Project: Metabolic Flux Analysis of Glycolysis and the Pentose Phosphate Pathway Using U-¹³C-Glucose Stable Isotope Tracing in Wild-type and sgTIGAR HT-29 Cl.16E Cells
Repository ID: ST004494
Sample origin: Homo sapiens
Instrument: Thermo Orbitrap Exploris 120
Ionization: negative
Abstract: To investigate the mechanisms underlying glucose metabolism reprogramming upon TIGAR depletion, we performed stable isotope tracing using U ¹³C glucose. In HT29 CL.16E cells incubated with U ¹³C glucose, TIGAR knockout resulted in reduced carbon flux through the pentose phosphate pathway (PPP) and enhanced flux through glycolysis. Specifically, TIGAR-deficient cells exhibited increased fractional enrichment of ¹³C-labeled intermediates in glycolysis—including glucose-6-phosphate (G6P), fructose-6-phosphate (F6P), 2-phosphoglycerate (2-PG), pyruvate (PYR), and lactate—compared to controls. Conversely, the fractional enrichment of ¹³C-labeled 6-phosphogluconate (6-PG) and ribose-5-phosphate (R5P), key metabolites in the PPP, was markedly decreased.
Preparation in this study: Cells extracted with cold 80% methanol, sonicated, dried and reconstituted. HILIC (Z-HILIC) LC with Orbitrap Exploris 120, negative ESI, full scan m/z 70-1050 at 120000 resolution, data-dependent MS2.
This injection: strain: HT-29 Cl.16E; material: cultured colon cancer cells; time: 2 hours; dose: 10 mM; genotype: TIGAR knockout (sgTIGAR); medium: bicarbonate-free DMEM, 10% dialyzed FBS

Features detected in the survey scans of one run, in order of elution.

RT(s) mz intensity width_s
23 755.297 4.8e5 3
23 299.202 4.8e5 2
23 266.147 4.4e5 2
23 639.249 4.4e5 2
23 786.529 4.3e5 3
23 805.615 4.2e5 5
23 795.576 4.1e5 2
23 300.088 3.8e5 2
23 848.583 3.8e5 3
23 606.830 3.7e5 5
24 762.508 1.1e6 4
24 238.072 9.8e5 2
24 764.523 8.7e5 4
24 774.542 8.1e5 5
24 355.250 7.5e5 3
24 277.145 7.1e5 2
24 774.566 6.9e5 5
24 803.564 6.0e5 4
24 267.264 5.3e5 2
24 73.029 5.2e5 4
24 771.529 4.6e5 4
24 789.526 4.5e5 2
24 736.492 4.1e5 4
24 309.153 4.0e5 3
24 90.843 2.9e5 5
24 379.156 2.1e5 4
24 112.986 9.3e5 5
24 262.976 9.2e5 1
24 343.250 8.2e5 4
24 321.220 7.9e5 2
24 165.041 7.8e5 2
24 152.035 5.7e5 2
24 280.987 5.6e5 1
24 756.293 5.3e5 3
24 381.134 4.6e5 3
24 298.130 3.6e5 9
24 655.262 3.5e5 2
24 390.323 2.7e5 3
24 239.202 1.8e6 3
24 251.202 8.7e5 3
24 309.205 6.5e5 2
24 149.010 5.0e5 2
24 847.617 3.8e5 5
24 734.514 3.7e5 2
24 295.189 3.7e5 2
24 283.111 2.6e5 2
24 388.253 2.4e5 2
24 722.533 2.3e5 2
24 128.035 2.3e5 7
25 237.186 1.8e6 3
25 722.514 1.7e6 4
25 357.266 1.2e6 3
25 802.560 9.4e5 5
25 804.612 7.4e5 6
25 87.841 6.5e5 4
25 803.600 6.4e5 4
25 763.511 6.1e5 3
25 299.027 5.1e5 2
25 831.594 5.1e5 5
25 149.061 5.0e5 4
25 805.580 4.8e5 5
25 339.181 4.7e5 2
25 422.328 4.5e5 4
25 716.523 3.8e5 5
25 249.186 3.8e5 2
25 738.508 3.4e5 4
25 319.228 3.4e5 3
25 373.145 3.1e5 4
25 87.617 2.9e5 4
25 734.478 2.9e5 2
25 299.259 1.9e6 3
25 357.150 1.8e6 4
25 736.513 1.3e6 3
25 799.561 8.3e5 5
25 773.546 7.9e5 4
25 217.977 6.0e5 1
25 766.541 5.6e5 3
25 898.579 5.0e5 4
25 295.228 4.5e5 3
25 597.203 4.4e5 1
25 556.268 3.6e5 2
25 700.528 3.6e5 2
25 295.137 3.6e5 2
25 340.231 3.6e5 3
25 812.545 3.3e5 6
25 248.973 3.2e5 4
25 125.097 3.2e5 1
25 778.589 3.2e5 2
25 358.242 3.0e5 3
25 343.228 3.0e5 2
25 87.952 3.0e5 4
25 740.523 2.9e5 4
25 283.228 2.9e5 2
25 750.565 2.8e5 2
25 167.144 2.0e5 1
25 760.492 1.8e5 2
25 714.508 1.4e6 5
25 776.544 1.2e6 5
25 135.045 1.0e6 2
25 742.539 9.6e5 3
25 349.144 7.2e5 2
25 765.549 6.7e5 6
25 872.563 5.6e5 2
25 748.550 4.6e5 4
25 207.139 4.2e5 7
25 688.492 4.0e5 4
25 801.577 3.6e5 3
25 169.087 3.5e5 2
25 627.231 3.1e5 1
25 672.497 2.6e5 3
25 847.582 2.2e5 4
25 767.520 2.0e5 3
25 694.466 1.9e5 5
25 223.170 1.8e6 4
25 168.989 1.5e6 3
25 144.046 6.9e5 1
25 151.040 6.9e5 2
25 793.535 5.5e5 6
25 410.235 4.7e5 4
25 195.066 3.4e5 2
25 735.464 3.2e5 4
25 197.020 2.8e5 1
25 745.515 2.7e5 3
25 136.017 2.5e5 1
25 84.726 2.4e5 4
25 257.212 2.0e5 5
25 641.090 1.9e5 15
26 314.216 7.6e5 4
26 686.477 4.8e5 5
26 255.197 4.3e5 4
26 235.170 3.3e5 4
26 362.291 3.2e5 3
26 625.234 2.9e5 2
26 427.225 1.9e5 3
26 764.545 1.7e6 5
26 224.056 1.4e6 1
26 281.173 1.1e6 2
26 413.209 5.8e5 4
26 737.517 4.8e5 5
26 778.560 2.8e5 4
26 293.212 2.4e5 3
26 326.216 2.1e5 3
26 121.030 1.5e6 2
26 708.446 8.1e5 5
26 734.461 7.3e5 4
26 706.430 4.6e5 4
26 94.005 4.3e5 1
26 300.200 3.7e5 3
26 285.244 3.5e5 3
26 351.124 2.8e5 2
26 311.223 5.3e5 4
26 225.072 3.9e5 1
26 285.134 3.8e5 3
26 586.944 2.7e5 2
26 792.533 2.6e5 5
26 611.218 2.4e5 2
26 448.968 1.9e5 2
26 233.083 1.9e5 4
27 267.158 1.4e6 2
27 328.119 3.2e5 2
27 267.197 2.3e5 3
27 537.365 2.1e5 4
27 477.343 1.8e5 3
27 279.158 4.1e5 3
27 709.449 3.5e5 4
27 167.061 2.9e5 1
27 219.139 2.2e5 2
27 120.032 2.1e5 73
27 224.166 2.0e5 2
27 241.181 5.3e5 3
27 84.991 5.2e5 1
27 760.569 3.0e5 6
27 286.185 2.3e5 2
28 230.997 6.2e5 1
28 680.414 3.0e5 5
28 265.157 2.2e5 2
28 183.005 1.6e6 1
28 253.142 1.3e6 2
28 182.010 5.6e5 1
28 654.341 2.9e5 5
28 154.947 2.2e5 69
28 241.073 1.6e6 2
28 169.123 1.0e6 1
28 157.123 5.8e5 1
28 273.629 3.0e5 5
28 656.357 2.3e5 4
28 93.009 1.2e6 1
28 761.582 1.0e6 5
28 759.566 6.8e5 6
28 733.550 4.1e5 5
28 210.158 3.9e5 5
28 606.341 3.5e5 5
28 283.134 2.7e5 3
28 591.341 2.6e5 4
28 632.357 1.8e5 5
29 162.982 1.9e6 1
29 582.342 1.1e6 5
29 253.123 4.5e5 2
29 236.096 3.6e5 2
29 534.320 3.1e5 4
